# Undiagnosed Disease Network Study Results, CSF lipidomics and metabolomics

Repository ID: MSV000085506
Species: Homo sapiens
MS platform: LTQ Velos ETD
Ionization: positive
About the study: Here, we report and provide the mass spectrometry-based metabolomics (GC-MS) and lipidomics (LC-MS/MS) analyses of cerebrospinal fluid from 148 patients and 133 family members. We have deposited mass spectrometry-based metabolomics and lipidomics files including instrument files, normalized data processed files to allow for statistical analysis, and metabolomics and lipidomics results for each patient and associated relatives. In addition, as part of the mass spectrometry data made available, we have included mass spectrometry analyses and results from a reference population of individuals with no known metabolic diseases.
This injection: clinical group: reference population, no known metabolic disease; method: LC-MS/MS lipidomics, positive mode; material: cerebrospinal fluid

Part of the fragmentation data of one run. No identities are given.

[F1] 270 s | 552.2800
121.0553; 3
122.9751; 7
221.0609; 4
239.2412; 11
298.1469; 4
317.3543; 3
329.2376; 3
331.3148; 4
344.2135; 6
357.2778; 3
364.3090; 3
365.1400; 6
370.9821; 4
387.2595; 8
392.9840; 7
409.2747; 15
435.8899; 9
451.2688; 5
465.1364; 100
466.1136; 12
476.2300; 6
480.0667; 4
480.8329; 10
489.2679; 3
491.5368; 6
492.4050; 4
493.2583; 7
494.2300; 20
495.2152; 10
496.2761; 6
499.8560; 3
508.2637; 4
520.5400; 5
534.2632; 27
535.3019; 21
543.8204; 31

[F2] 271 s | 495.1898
313.1437; 2
369.2238; 15
439.1686; 100
495.1860; 12

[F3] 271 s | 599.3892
123.1167; 5
166.1589; 5
184.1695; 56
202.1078; 1
216.1229; 30
242.1390; 2
245.1488; 2
285.1806; 5
298.2011; 43
302.1960; 7
385.2699; 21
459.2709; 4
467.3474; 2
499.3014; 17
599.3903; 100

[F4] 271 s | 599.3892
159.1028; 3
166.2064; 4
184.1715; 62
216.1141; 28
298.2078; 100
299.1919; 3
302.1994; 12
385.2680; 22
459.2727; 3
467.3347; 15
499.3368; 46
500.3153; 3
537.0685; 8
581.2959; 2

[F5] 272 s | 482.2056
297.1353; 7
419.8245; 11
421.2289; 3
423.2393; 6
424.2416; 2
425.1224; 8
426.0763; 12
429.2787; 3
430.0128; 2
440.1598; 5
441.1943; 3
463.2451; 3
464.5632; 21
465.2172; 100

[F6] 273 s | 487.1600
297.1136; 1
357.2217; 1
368.9101; 1
371.2388; 1
374.9815; 1
387.9684; 1
399.3119; 1
411.3167; 1
413.1556; 1
414.9200; 1
415.8115; 2
425.0399; 3
426.1189; 6
427.2401; 3
428.5271; 2
429.3182; 1
430.4440; 1
431.2428; 2
434.3216; 1
439.9337; 10
440.7165; 1
442.9856; 2
445.1373; 1
451.1511; 2
452.1715; 1
455.4205; 2
457.3639; 1
467.1552; 1
468.1928; 1
469.2617; 7
470.2314; 2
476.3741; 1
478.0365; 18
478.8245; 4
481.8574; 2
487.1530; 100

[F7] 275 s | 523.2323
122.9721; 5
211.1353; 7
271.1810; 4
279.1051; 4
316.9339; 4
323.2741; 3
333.2647; 4
369.3405; 4
385.3733; 4
391.1868; 4
411.1280; 4
419.2527; 5
420.3483; 5
423.3699; 6
425.2037; 8
427.3661; 4
435.4261; 12
463.0955; 32
465.2633; 100
466.0898; 5
467.0677; 23
470.3885; 6
473.0671; 8
476.7146; 4
479.1406; 5
481.0016; 16
485.2577; 8
487.3843; 5
491.4397; 4
493.3170; 3
504.5874; 8
505.3652; 22
506.2455; 5
507.1396; 5
514.8166; 3
517.2386; 4

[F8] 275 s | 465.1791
331.1861; 5
377.0880; 3
387.1700; 63
409.0954; 28
424.1348; 3
433.1274; 100
447.2581; 3
456.4456; 2

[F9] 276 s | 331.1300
83.0980; 13
101.0898; 5
175.0095; 67
181.0876; 7
227.0968; 8
231.0195; 43
275.0723; 100
313.1023; 4
331.1298; 26

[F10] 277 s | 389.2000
175.0148; 4
176.0196; 3
177.0198; 2
233.0830; 3
276.0711; 3
277.0721; 5
331.1324; 2
332.1338; 31
333.1357; 100
389.1983; 21

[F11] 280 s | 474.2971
91.8605; 6
97.0641; 8
134.1747; 6
137.0955; 7
140.9553; 7
180.9187; 6
219.0007; 5
273.7099; 6
300.1355; 100
331.1303; 33
356.1981; 26
382.6541; 6
387.1971; 17
387.9314; 6
409.1747; 10
420.4225; 6

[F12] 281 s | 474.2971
139.0772; 5
157.0693; 6
211.1251; 8
241.2157; 5
283.2190; 4
300.1877; 17
331.0882; 6
343.2815; 5
344.2362; 7
356.1675; 45
375.4282; 5
385.3576; 6
387.2145; 61
389.1801; 6
393.3152; 4
397.2558; 11
407.3309; 4
408.3675; 5
414.1205; 11
416.3104; 7
418.2323; 18
419.0936; 5
425.2055; 5
428.2905; 5
429.2251; 5
430.2874; 8
431.2155; 5
432.8033; 5
439.1640; 24
444.7216; 6
455.4562; 9
456.3831; 33
457.1832; 100
457.8570; 6
465.8418; 11
468.0886; 6
